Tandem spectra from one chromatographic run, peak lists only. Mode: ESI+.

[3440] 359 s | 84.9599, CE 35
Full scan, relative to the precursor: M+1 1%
(56.9651 100) (69.0158 55) (50.0951 54) (61.3173 46)

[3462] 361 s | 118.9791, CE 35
(91.0548 100) (105.0037 66) (86.9933 50) (72.0811 46) (86.0970 38)

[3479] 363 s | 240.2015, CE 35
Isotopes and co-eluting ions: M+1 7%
(240.2026 100) (94.0810 57) (108.8928 54) (231.9271 49) (217.9466 49)

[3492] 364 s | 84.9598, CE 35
(74.9762 100)

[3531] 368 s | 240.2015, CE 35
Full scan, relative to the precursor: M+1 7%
(240.2035 100) (62.0558 77) (132.9899 77) (124.8692 75) (159.8277 74) (76.0794 72) (51.9108 67) (84.9409 64)

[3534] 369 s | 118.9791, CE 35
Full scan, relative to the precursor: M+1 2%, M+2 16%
(72.0447 100) (91.0546 93) (105.0036 91) (72.0810 87) (55.0546 73) (63.0080 66) (102.0518 51)

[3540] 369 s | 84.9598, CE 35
(60.4963 100) (56.9650 91) (57.1846 86) (62.8079 82) (80.0626 81)

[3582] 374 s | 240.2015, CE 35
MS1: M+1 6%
(173.5373 100) (93.0878 51) (107.3858 48) (116.7018 44) (231.5862 43) (156.9924 41) (82.7750 41) (61.7936 40) (84.0613 38) (54.2231 37)

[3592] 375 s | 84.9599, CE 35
(50.5645 100) (52.2816 98) (61.4541 91) (58.5927 91) (83.1463 87)

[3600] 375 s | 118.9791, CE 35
(72.0446 100) (72.0812 99) (91.0547 74) (63.0080 52) (86.9932 46)

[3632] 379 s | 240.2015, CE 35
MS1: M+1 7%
(240.2023 100) (191.8519 42) (109.9527 40) (172.0810 39) (95.0820 39) (152.8086 38)

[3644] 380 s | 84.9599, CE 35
(56.9651 100) (63.9759 87) (51.0026 71)

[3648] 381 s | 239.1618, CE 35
(239.1626 100) (73.0469 33) (119.0678 24) (225.0612 23) (59.9749 22) (167.9846 21) (88.1034 20)

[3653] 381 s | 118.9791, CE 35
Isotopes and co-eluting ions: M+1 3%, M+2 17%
(72.0447 100) (105.0036 66) (91.0546 64) (86.9930 57) (84.0614 48) (106.0124 47)

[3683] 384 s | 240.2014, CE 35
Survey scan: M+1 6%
(240.2027 100) (119.9735 70) (205.0843 62) (100.1190 59)

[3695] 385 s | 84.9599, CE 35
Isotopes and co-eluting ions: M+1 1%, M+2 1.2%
(55.5337 100) (63.6655 97) (80.5540 90) (65.2242 89)

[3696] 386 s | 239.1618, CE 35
(239.1621 100) (73.0472 22) (81.0703 21) (221.0579 18) (143.0405 16) (84.1162 15)

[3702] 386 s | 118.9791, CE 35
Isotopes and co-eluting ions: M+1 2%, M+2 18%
(72.0448 100) (91.0545 76) (72.0811 55) (105.0037 45) (81.1041 41) (58.0028 35)

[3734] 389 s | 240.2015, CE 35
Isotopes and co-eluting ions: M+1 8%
(240.2028 100) (184.8660 58) (101.9319 55) (229.1764 48)

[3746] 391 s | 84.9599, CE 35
(56.9651 100) (78.7889 60) (74.1574 48) (80.3885 48) (70.3505 43) (64.0237 42)

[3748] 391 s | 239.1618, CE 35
(239.1628 100) (148.8741 21) (73.0472 20) (70.0287 19) (163.9824 17)

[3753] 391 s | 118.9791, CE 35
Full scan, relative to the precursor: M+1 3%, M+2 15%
(72.0447 100) (91.0545 57) (72.0811 57) (53.0512 37) (67.9905 32) (84.9224 30) (70.9513 30)

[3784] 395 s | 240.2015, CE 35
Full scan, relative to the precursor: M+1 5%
(240.2021 100) (99.1101 41) (54.9189 39) (205.8150 39) (222.9010 38) (59.0375 29)

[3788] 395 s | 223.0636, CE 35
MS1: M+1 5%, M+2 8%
(209.0124 100) (149.0239 84) (73.0471 57) (223.0643 43) (73.0288 27) (107.0491 20) (199.1281 19) (50.0591 18) (108.9509 18)

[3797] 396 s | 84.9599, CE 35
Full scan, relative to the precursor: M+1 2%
(70.7701 100) (61.2008 81) (62.3334 81) (54.9749 68)

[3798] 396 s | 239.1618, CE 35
(239.1627 100) (215.9659 19) (112.8573 16)

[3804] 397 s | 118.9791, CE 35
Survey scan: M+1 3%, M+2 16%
(72.0448 100) (91.0547 93) (72.0811 75) (63.0081 64) (112.0443 49)

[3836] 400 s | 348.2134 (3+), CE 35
(86.0969 100) (70.0656 44) (351.2205 42) (465.2767 24) (351.7222 18) (408.7336 15) (129.1028 12) (465.7769 11) (503.3318 10) (199.1813 10) (604.3824 9) (375.2371 9) (69.0702 9) (175.1199 8) (409.2357 7) (84.0812 6) (701.4302 5) (229.1191 4) (136.0622 4) (196.0916 4)

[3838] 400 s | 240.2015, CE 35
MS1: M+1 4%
(240.2022 100) (60.9053 58) (226.0400 57) (68.8977 56) (202.8512 55) (107.9226 54)

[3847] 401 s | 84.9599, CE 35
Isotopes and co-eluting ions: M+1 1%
(75.5288 100) (50.2987 99) (53.2477 92) (53.6158 81)

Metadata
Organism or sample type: Vibrio cholerae
Instrument: Thermo Fusion Orbitrap
Study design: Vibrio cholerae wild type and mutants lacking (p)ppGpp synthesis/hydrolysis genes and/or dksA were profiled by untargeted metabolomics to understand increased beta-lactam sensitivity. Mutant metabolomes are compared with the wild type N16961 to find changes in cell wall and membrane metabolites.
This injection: strain: N16961 background; method: rp pos; genotype: wild type; material: bacterial cells
Dataset: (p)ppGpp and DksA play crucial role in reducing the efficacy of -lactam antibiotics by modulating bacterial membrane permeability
